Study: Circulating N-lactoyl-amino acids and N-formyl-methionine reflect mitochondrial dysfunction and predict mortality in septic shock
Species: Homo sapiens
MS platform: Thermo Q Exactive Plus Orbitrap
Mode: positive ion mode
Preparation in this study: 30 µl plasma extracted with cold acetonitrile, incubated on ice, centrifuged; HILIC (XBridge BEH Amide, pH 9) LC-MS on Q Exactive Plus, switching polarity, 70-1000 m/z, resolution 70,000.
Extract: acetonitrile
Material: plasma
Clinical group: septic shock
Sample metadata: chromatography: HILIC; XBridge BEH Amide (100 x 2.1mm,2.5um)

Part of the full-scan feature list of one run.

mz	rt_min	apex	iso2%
244.079	3.78	8.2e4	-
329.159	3.80	1.1e6	-
371.138	3.80	1.1e6	-
393.223	3.80	7.0e5	-
93.070	3.80	6.8e5	-
296.070	3.80	6.5e5	-
137.132	3.80	5.7e5	-
454.316	3.80	4.9e5	-
120.044	3.80	4.9e5	-
253.109	3.80	4.5e5	-
197.081	3.80	4.5e5	-
286.140	3.80	4.0e5	-
270.135	3.80	3.9e5	-
141.018	3.80	3.8e5	-
259.115	3.80	3.8e5	-
254.220	3.80	3.6e5	-
184.060	3.80	3.5e5	-
476.224	3.80	3.5e5	-
223.053	3.80	3.3e5	-
85.028	3.80	2.9e5	-
385.126	3.80	2.7e5	-
105.070	3.80	2.5e5	-
179.070	3.80	2.4e5	-
323.171	3.80	2.4e5	-
194.117	3.80	2.4e5	-
216.123	3.80	2.0e5	-
159.029	3.80	1.9e5	-
522.154	3.80	1.8e5	-
150.112	3.80	1.7e5	-
251.075	3.80	1.5e5	-
319.981	3.80	1.5e5	-
512.269	3.80	1.4e5	-
328.211	3.80	1.3e5	-
251.128	3.80	1.3e5	-
362.181	3.80	1.3e5	-
256.224	3.80	1.2e5	-
166.050	3.80	1.2e5	-
227.103	3.80	1.0e5	-
333.118	3.80	8.8e4	-
151.112	3.80	8.8e4	-
279.159	3.80	6.9e4	-
286.038	3.80	6.3e4	-
122.081	3.82	8.6e5	-
221.092	3.82	4.1e5	-
152.043	3.82	3.9e5	-
146.117	3.82	3.4e5	-
273.144	3.82	3.1e5	-
100.112	3.82	2.9e5	-
99.055	3.82	2.2e5	-
142.097	3.82	2.2e5	-
128.071	3.82	2.0e5	-
337.142	3.82	1.8e5	-
287.100	3.82	1.7e5	-
156.077	3.82	1.6e5	-
538.149	3.82	1.5e5	-
155.070	3.82	1.4e5	-
299.139	3.82	1.3e5	-
313.175	3.82	1.2e5	-
103.050	3.82	1.1e5	-
163.075	3.82	1.0e5	-
318.144	3.82	9.4e4	-
206.045	3.82	9.1e4	-
336.070	3.82	8.7e4	-
143.107	3.84	9.1e5	-
124.087	3.84	7.9e5	-
144.044	3.84	7.1e5	-
309.133	3.84	6.4e5	-
137.046	3.84	6.0e5	-
197.067	3.84	5.4e5	-
355.113	3.84	5.0e5	-
80.948	3.84	4.7e5	-
229.118	3.84	4.6e5	-
338.087	3.84	4.5e5	-
231.134	3.84	4.0e5	-
269.138	3.84	3.3e5	-
125.096	3.84	3.0e5	-
161.117	3.84	2.6e5	-
274.118	3.84	2.5e5	-
166.072	3.84	2.2e5	-
490.127	3.84	2.1e5	-
82.945	3.84	2.0e5	-
246.043	3.84	2.0e5	-
352.102	3.84	1.9e5	-
100.022	3.84	1.8e5	-
153.102	3.84	1.6e5	-
240.097	3.84	1.6e5	-
264.053	3.84	1.3e5	-
167.034	3.84	1.3e5	-
179.037	3.84	9.6e4	-
810.598	3.84	7.1e4	-
239.139	3.84	6.8e4	-
360.068	3.85	9.3e5	-
266.138	3.85	5.3e5	-
331.115	3.85	3.0e5	-
298.115	3.85	2.3e5	-
287.160	3.85	2.2e5	-
225.061	3.85	2.1e5	-
292.970	3.85	1.9e5	-
322.039	3.85	1.8e5	-
444.222	3.85	1.2e5	-
217.097	3.85	1.2e5	-
206.150	3.87	8.8e5	-
436.244	3.87	6.6e5	-
480.259	3.87	5.3e5	-
414.259	3.87	4.6e5	-
172.119	3.87	3.8e5	-
220.119	3.87	3.6e5	-
110.096	3.87	2.1e5	-
301.187	3.87	2.0e5	-
440.213	3.87	1.8e5	-
129.102	3.87	1.7e5	-
112.112	3.87	1.7e5	-
518.296	3.87	1.4e5	-
346.064	3.87	1.3e5	-
358.110	3.87	1.2e5	-
458.286	3.87	1.2e5	-
177.054	3.87	1.2e5	-
96.922	3.87	1.2e5	-
440.185	3.87	1.1e5	-
644.219	3.87	7.9e4	-
220.129	3.89	7.6e5	-
285.192	3.89	7.4e5	-
484.211	3.89	7.1e5	-
319.222	3.89	6.2e5	-
99.092	3.89	2.3e5	-
275.135	3.89	1.5e5	-
184.096	3.89	9.5e4	-
430.316	3.91	1.1e6	-
333.202	3.91	7.4e5	-
210.089	3.91	4.4e5	-
230.186	3.91	4.2e5	-
360.212	3.91	4.0e5	-
235.142	3.91	2.6e5	-
216.097	3.91	2.4e5	-
136.112	3.91	1.9e5	-
195.149	3.91	1.1e5	-
274.164	3.91	1.1e5	-
196.133	3.91	1.0e5	-
117.070	3.91	9.6e4	-
247.140	3.91	9.1e4	-
207.138	3.91	9.0e4	-
71.049	3.91	8.9e4	-
376.269	3.91	8.8e4	-
267.159	3.91	7.4e4	-
126.128	3.91	7.0e4	-
186.112	3.93	9.1e5	-
321.155	3.93	2.6e5	-
189.087	3.93	2.5e5	-
98.071	3.93	2.5e5	-
365.241	3.93	1.9e5	-
472.301	3.93	1.6e5	-
207.076	3.93	1.5e5	-
197.092	3.93	1.5e5	-
326.196	3.93	1.4e5	-
208.100	3.93	1.4e5	-
462.244	3.93	1.2e5	-
391.133	3.93	1.1e5	-
211.069	3.93	1.0e5	-
349.185	3.93	9.9e4	-
203.081	3.93	9.4e4	-
376.161	3.93	8.9e4	-
301.176	3.93	8.7e4	-
366.212	3.93	7.9e4	-
199.001	3.93	7.0e4	-
164.107	3.93	6.2e4	-
155.045	3.93	6.1e4	-
285.084	3.95	5.6e5	-
452.238	3.95	2.4e5	-
219.084	3.95	2.2e5	-
136.048	3.95	1.9e5	-
313.100	3.95	1.4e5	-
371.167	3.95	1.4e5	-
155.119	3.95	1.0e5	-
155.143	3.95	1.0e5	-
546.254	3.95	8.3e4	-
377.170	3.95	7.1e4	-
125.090	3.95	7.0e4	-
270.170	3.97	4.6e5	-
183.068	3.97	4.1e5	-
304.129	3.97	3.4e5	-
281.113	3.97	3.0e5	-
457.200	3.97	2.7e5	-
208.118	3.97	2.1e5	-
195.088	3.97	1.7e5	-
275.106	3.97	1.3e5	-
346.186	3.97	8.4e4	-
153.054	3.97	7.0e4	-
501.262	3.97	6.4e4	-
159.076	3.97	5.8e4	-
162.022	3.99	7.0e5	-
181.086	3.99	6.6e5	-
138.091	3.99	3.2e5	-
308.056	3.99	1.7e5	-
374.253	3.99	1.3e5	-
276.975	3.99	1.2e5	-
205.051	3.99	9.3e4	-
554.143	3.99	9.0e4	-
181.097	3.99	8.9e4	-
286.074	3.99	7.8e4	-
346.017	3.99	6.0e4	-
397.110	4.01	3.7e5	-
88.112	4.01	3.2e5	-
392.155	4.01	3.1e5	-
75.055	4.01	1.5e5	-
104.992	4.01	1.4e5	-
73.076	4.01	1.1e5	-
222.097	4.01	6.4e4	-
244.154	4.03	7.3e5	-
428.300	4.03	4.7e5	-
395.144	4.03	3.2e5	-
302.196	4.03	2.3e5	-
176.037	4.03	2.2e5	-
212.103	4.03	1.6e5	-
357.129	4.03	1.1e5	-
202.144	4.03	9.6e4	-
346.222	4.03	8.9e4	-
280.048	4.03	8.7e4	-
290.196	4.03	8.0e4	-
380.255	4.03	6.7e4	-
202.053	4.03	5.8e4	-
159.092	4.05	1.0e6	-
462.196	4.05	8.2e5	-
390.121	4.05	7.6e5	-
312.119	4.05	5.7e5	-
249.061	4.05	5.1e5	-
467.152	4.05	3.9e5	-
175.062	4.05	3.5e5	-
288.130	4.05	3.3e5	-
130.065	4.05	2.6e5	-
251.128	4.05	2.1e5	-
157.076	4.05	1.8e5	-
160.037	4.05	1.8e5	-
209.117	4.05	1.6e5	-
362.084	4.05	1.5e5	-
269.138	4.05	1.4e5	-
175.086	4.05	1.4e5	-
169.047	4.05	1.3e5	-
130.123	4.05	1.0e5	-
229.118	4.05	1.0e5	-
143.071	4.05	7.1e4	-
285.144	4.07	1.1e6	-
227.079	4.07	9.6e5	-
176.069	4.07	5.1e5	-
243.053	4.07	4.9e5	-
394.995	4.07	4.3e5	-
307.126	4.07	3.7e5	-
343.197	4.07	3.5e5	-
132.081	4.07	2.9e5	-
329.159	4.07	2.9e5	-
140.016	4.07	2.7e5	-
409.186	4.07	2.7e5	-
560.306	4.07	2.7e5	-
168.102	4.07	1.9e5	-
225.134	4.07	1.5e5	-
311.148	4.07	1.5e5	-
170.060	4.07	1.2e5	-
206.095	4.07	1.2e5	-
565.261	4.07	1.1e5	-
267.122	4.07	1.1e5	-
427.159	4.07	1.1e5	-
786.599	4.07	1.0e5	-
356.035	4.07	1.0e5	-
272.058	4.07	1.0e5	-
416.977	4.07	9.5e4	-
117.057	4.07	9.0e4	-
373.013	4.07	7.2e4	-
115.054	4.07	6.2e4	-
126.012	4.09	5.8e5	-
144.081	4.09	5.7e5	-
281.031	4.09	3.9e5	-
516.110	4.09	3.5e5	-
87.055	4.09	3.0e5	-
115.039	4.09	3.0e5	-
387.162	4.09	3.0e5	-
97.028	4.09	2.7e5	-
260.047	4.09	2.2e5	-
427.207	4.09	2.0e5	-
530.259	4.09	1.9e5	-
461.224	4.09	1.7e5	-
268.104	4.09	1.3e5	-
262.959	4.09	1.3e5	-
112.076	4.09	1.1e5	-
610.249	4.09	1.1e5	-
156.102	4.09	8.6e4	-
173.075	4.09	6.4e4	-
86.096	4.11	1.1e6	-
146.060	4.11	6.6e5	-
345.213	4.11	6.3e5	-
222.079	4.11	4.7e5	-
121.078	4.11	3.4e5	-
198.062	4.11	3.3e5	-
77.038	4.11	2.6e5	-
183.102	4.11	2.0e5	-
158.081	4.11	1.9e5	-
306.986	4.11	1.8e5	-
319.102	4.11	1.7e5	-
367.063	4.11	1.6e5	-
172.119	4.11	1.5e5	-
188.176	4.11	1.4e5	-
102.046	4.11	1.4e5	-
105.070	4.11	1.2e5	-
184.060	4.11	1.2e5	-
74.024	4.11	1.1e5	-
79.054	4.11	1.1e5	-
203.053	4.11	9.8e4	-
150.055	4.11	9.1e4	-
245.149	4.11	8.9e4	-
240.123	4.11	8.6e4	-
173.081	4.11	8.0e4	-
365.180	4.11	7.1e4	-
157.061	4.11	6.9e4	-
214.107	4.11	6.8e4	-
138.013	4.11	6.0e4	-
89.090	4.11	5.9e4	-
170.092	4.11	5.9e4	-
446.192	4.13	1.1e6	-
136.076	4.13	7.9e5	-
115.075	4.13	7.6e5	-
167.083	4.13	7.4e5	-
210.050	4.13	7.3e5	-
220.119	4.13	6.9e5	-
190.086	4.13	6.6e5	-
183.076	4.13	5.2e5	-
176.128	4.13	4.0e5	-
371.123	4.13	4.0e5	-
85.028	4.13	3.8e5	-
485.203	4.13	3.7e5	-
211.119	4.13	3.6e5	-
364.196	4.13	3.4e5	-
129.066	4.13	3.2e5	-
253.056	4.13	2.9e5	-
202.107	4.13	2.8e5	-
153.066	4.13	2.4e5	-
380.108	4.13	2.3e5	-
152.107	4.13	2.3e5	-
758.569	4.13	2.2e5	-
163.086	4.13	2.1e5	-
247.048	4.13	2.0e5	-
207.113	4.13	2.0e5	-
264.086	4.13	1.9e5	-
275.123	4.13	1.8e5	-
622.364	4.13	1.8e5	-
174.055	4.13	1.4e5	-
121.065	4.13	1.4e5	-
97.065	4.13	1.4e5	-
273.144	4.13	1.3e5	-
148.076	4.13	1.3e5	-
241.128	4.13	1.3e5	-
119.073	4.13	1.2e5	-
666.386	4.13	1.2e5	-
437.141	4.13	1.1e5	-
180.102	4.13	1.1e5	-
341.084	4.13	1.0e5	-
261.094	4.13	9.6e4	-
244.062	4.13	9.0e4	-
264.098	4.13	8.7e4	-
95.068	4.13	8.7e4	-
279.159	4.13	8.4e4	-
325.116	4.13	8.2e4	-
386.178	4.13	8.1e4	-
217.107	4.13	7.1e4	-
244.001	4.13	6.6e4	-
164.071	4.13	6.2e4	-
472.211	4.15	8.6e5	-
534.312	4.15	7.5e5	-
290.134	4.15	4.9e5	-
206.045	4.15	4.9e5	19
452.239	4.15	4.5e5	-
393.042	4.15	4.5e5	-
578.338	4.15	3.9e5	-
228.026	4.15	3.6e5	-
489.197	4.15	3.4e5	-
354.177	4.15	3.3e5	-
188.034	4.15	3.3e5	-
335.067	4.15	3.1e5	-
170.063	4.15	3.1e5	-
296.149	4.15	3.0e5	-
646.415	4.15	2.4e5	-
234.167	4.15	2.3e5	-
330.165	4.15	2.2e5	-
394.171	4.15	1.9e5	-
85.040	4.15	1.9e5	-
147.076	4.15	1.7e5	-
325.077	4.15	1.6e5	-
478.164	4.15	1.4e5	-
236.171	4.15	1.3e5	-
160.097	4.15	1.3e5	-
241.105	4.15	1.2e5	-
288.108	4.15	1.2e5	-
794.466	4.15	1.1e5	-
651.370	4.15	9.8e4	-
146.081	4.15	9.3e4	-
226.082	4.15	9.2e4	-
226.024	4.15	7.2e4	-
165.091	4.15	6.7e4	-
490.285	4.17	8.7e5	-
263.110	4.17	4.2e5	-
149.019	4.17	2.5e5	-
155.045	4.17	2.2e5	-
420.172	4.17	1.7e5	-
